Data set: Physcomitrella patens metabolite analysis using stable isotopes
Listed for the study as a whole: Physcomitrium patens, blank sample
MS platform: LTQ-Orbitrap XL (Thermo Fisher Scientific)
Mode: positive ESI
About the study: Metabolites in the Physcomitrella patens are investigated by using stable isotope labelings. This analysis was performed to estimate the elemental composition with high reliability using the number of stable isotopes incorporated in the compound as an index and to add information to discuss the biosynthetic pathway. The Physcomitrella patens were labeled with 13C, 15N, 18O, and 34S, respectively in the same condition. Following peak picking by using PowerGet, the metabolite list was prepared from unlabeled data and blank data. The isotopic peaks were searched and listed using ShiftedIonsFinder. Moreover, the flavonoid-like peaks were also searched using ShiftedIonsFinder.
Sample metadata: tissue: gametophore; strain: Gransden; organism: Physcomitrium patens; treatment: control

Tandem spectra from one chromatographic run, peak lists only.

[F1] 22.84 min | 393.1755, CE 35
127.0414 : 26; 144.9481 : 95; 149.0580 : 7; 174.1859 : 7; 230.9109 : 8; 248.9730 : 9; 252.9961 : 4; 271.1398 : 10; 315.1573 : 4; 330.1691 : 5; 331.1818 : 4; 339.0663 : 5; 346.2491 : 4; 357.0149 : 31; 370.9104 : 5; 373.8023 : 5; 375.1405 : 100

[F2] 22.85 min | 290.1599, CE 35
234.1374 : 100

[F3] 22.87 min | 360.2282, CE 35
130.0734 : 15; 132.1423 : 19; 146.1818 : 7; 159.0993 : 46; 185.0530 : 11; 187.1078 : 15; 188.1458 : 80; 189.1532 : 9; 200.2017 : 8; 205.0743 : 24; 231.0900 : 22; 255.2376 : 57; 256.1456 : 40; 257.2638 : 6; 273.1325 : 100; 274.1265 : 23; 301.2316 : 16; 314.1233 : 11

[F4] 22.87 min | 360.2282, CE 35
130.1547 : 15; 132.1640 : 18; 146.0690 : 8; 159.1801 : 44; 185.1545 : 10; 187.1861 : 16; 188.1543 : 68; 189.1587 : 9; 205.1411 : 21; 226.1493 : 11; 229.1961 : 7; 231.1795 : 17; 255.1506 : 44; 256.1558 : 40; 273.1826 : 100; 274.2142 : 16; 301.1551 : 12; 314.1700 : 9

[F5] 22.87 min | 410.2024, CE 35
374.9186 : 6; 392.8284 : 100

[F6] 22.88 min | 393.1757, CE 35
126.9860 : 22; 145.1124 : 87; 149.0964 : 11; 150.1116 : 8; 173.1123 : 5; 231.1707 : 5; 249.0698 : 6; 271.1649 : 16; 272.0756 : 5; 279.9820 : 5; 315.2755 : 6; 330.2589 : 7; 346.1738 : 9; 356.4043 : 5; 357.1162 : 17; 370.7638 : 9; 374.3116 : 42; 375.1026 : 100

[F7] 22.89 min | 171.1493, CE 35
89.1233 : 100

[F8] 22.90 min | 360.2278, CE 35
132.0622 : 18; 146.1897 : 8; 159.1451 : 45; 185.1781 : 8; 187.2132 : 16; 188.1421 : 75; 189.2030 : 8; 205.0862 : 16; 213.1868 : 6; 226.1345 : 14; 231.2605 : 14; 255.1798 : 48; 256.1144 : 47; 257.2610 : 8; 273.1500 : 100; 274.1960 : 17; 301.2235 : 10; 314.1666 : 12

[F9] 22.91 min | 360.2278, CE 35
130.0880 : 15; 132.1480 : 18; 159.1463 : 45; 185.0883 : 9; 187.2075 : 18; 188.1340 : 71; 189.1910 : 12; 205.0773 : 21; 226.1322 : 13; 227.1605 : 8; 231.1220 : 10; 255.1774 : 50; 256.1729 : 53; 257.1273 : 14; 273.1821 : 100; 274.1750 : 27; 301.1437 : 9; 314.1749 : 12

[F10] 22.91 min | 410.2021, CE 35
375.0938 : 4; 392.3126 : 27; 392.9613 : 100

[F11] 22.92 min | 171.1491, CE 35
72.0674 : 100; 73.0029 : 11; 101.1360 : 4; 129.0262 : 9; 130.0734 : 32; 135.0979 : 4; 153.1335 : 34

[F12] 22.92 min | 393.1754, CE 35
127.0552 : 29; 145.1236 : 100; 149.1105 : 14; 150.0457 : 7; 231.2000 : 6; 271.0865 : 7; 339.1253 : 9; 357.0016 : 29; 374.1965 : 27; 374.9538 : 86

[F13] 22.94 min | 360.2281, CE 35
130.1060 : 14; 146.1048 : 11; 159.1309 : 41; 185.1366 : 9; 188.0936 : 78; 189.2184 : 10; 205.1268 : 19; 213.1602 : 10; 226.1413 : 14; 229.1462 : 9; 231.0825 : 13; 255.1621 : 61; 256.1582 : 53; 257.1484 : 9; 273.1483 : 100; 274.2572 : 20; 301.1673 : 10; 314.2932 : 11

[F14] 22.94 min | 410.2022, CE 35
392.8289 : 100

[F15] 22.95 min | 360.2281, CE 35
130.1148 : 17; 132.1632 : 18; 146.1323 : 9; 159.1243 : 45; 185.1779 : 8; 187.0943 : 16; 188.1642 : 75; 189.1976 : 9; 205.1158 : 20; 226.1490 : 12; 231.1419 : 12; 255.1974 : 53; 256.1311 : 52; 257.1378 : 10; 273.1412 : 100; 274.1558 : 21; 301.1655 : 11; 314.2242 : 11

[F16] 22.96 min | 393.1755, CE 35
127.1021 : 31; 144.9658 : 100; 187.0572 : 4; 230.9854 : 7; 339.0579 : 10; 356.4262 : 5; 357.0954 : 33; 374.8528 : 83

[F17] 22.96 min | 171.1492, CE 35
89.1194 : 100; 153.1576 : 4

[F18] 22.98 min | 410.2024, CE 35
392.2605 : 19; 392.9192 : 100

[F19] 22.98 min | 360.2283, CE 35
130.1360 : 16; 146.1301 : 10; 159.1632 : 42; 185.1243 : 7; 187.1272 : 16; 188.1856 : 65; 205.1798 : 16; 210.1793 : 4; 213.2312 : 9; 226.1427 : 11; 227.2082 : 5; 229.1959 : 9; 231.2071 : 13; 255.1681 : 52; 256.1764 : 42; 273.1951 : 100; 301.1968 : 12; 314.1474 : 12

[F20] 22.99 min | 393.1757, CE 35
127.0262 : 28; 144.9871 : 100; 231.1242 : 7; 339.0876 : 10; 356.9384 : 42; 374.8799 : 75

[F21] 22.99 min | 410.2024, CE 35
393.3864 : 25; 394.0571 : 100

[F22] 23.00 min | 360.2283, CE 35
132.1502 : 20; 146.1429 : 8; 159.0940 : 43; 185.1972 : 11; 187.1885 : 17; 188.1589 : 67; 189.1940 : 14; 205.0798 : 21; 226.1537 : 14; 229.2182 : 8; 231.1812 : 12; 255.1557 : 47; 256.2035 : 60; 257.2749 : 14; 273.1550 : 100; 274.2426 : 37; 301.2959 : 9; 314.2210 : 11

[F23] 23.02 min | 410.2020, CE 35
392.8183 : 100

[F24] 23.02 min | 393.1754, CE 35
127.0308 : 30; 145.0134 : 100; 231.1310 : 6; 339.0836 : 11; 357.0038 : 40; 374.3363 : 13; 375.0130 : 62

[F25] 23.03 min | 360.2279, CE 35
146.0971 : 8; 159.1269 : 43; 185.1777 : 9; 187.1338 : 16; 188.2275 : 64; 200.1917 : 5; 205.0294 : 20; 213.2558 : 6; 226.1167 : 13; 229.2304 : 6; 231.1647 : 15; 238.2277 : 5; 255.1863 : 47; 256.1228 : 43; 273.1604 : 100; 300.3511 : 4; 301.2977 : 11; 314.2769 : 16

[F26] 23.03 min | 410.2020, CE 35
393.0734 : 28; 393.9553 : 100

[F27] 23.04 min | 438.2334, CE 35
127.0227 : 8; 144.9485 : 54; 356.9472 : 29; 374.4279 : 7; 375.0750 : 26; 392.1786 : 18; 392.8870 : 100; 402.9616 : 4; 420.0396 : 5

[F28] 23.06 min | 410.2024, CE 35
392.3006 : 18; 392.9109 : 100

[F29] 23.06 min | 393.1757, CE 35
127.0113 : 33; 145.1667 : 100; 231.0594 : 6; 339.2005 : 11; 356.4172 : 10; 357.0797 : 35; 374.2898 : 19; 374.9972 : 76

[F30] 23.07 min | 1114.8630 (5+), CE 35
1080.9216 : 19; 1081.5491 : 25; 1097.1023 : 18; 1278.5836 : 18; 1279.3341 : 28; 1324.0032 : 24; 1327.2709 : 28; 1330.6144 : 19; 1331.3800 : 15; 1332.0123 : 23; 1336.0773 : 23; 1348.2390 : 26; 1352.5782 : 100; 1356.6373 : 24; 1360.7296 : 18; 1365.0104 : 37; 1368.3180 : 34; 1371.1254 : 19
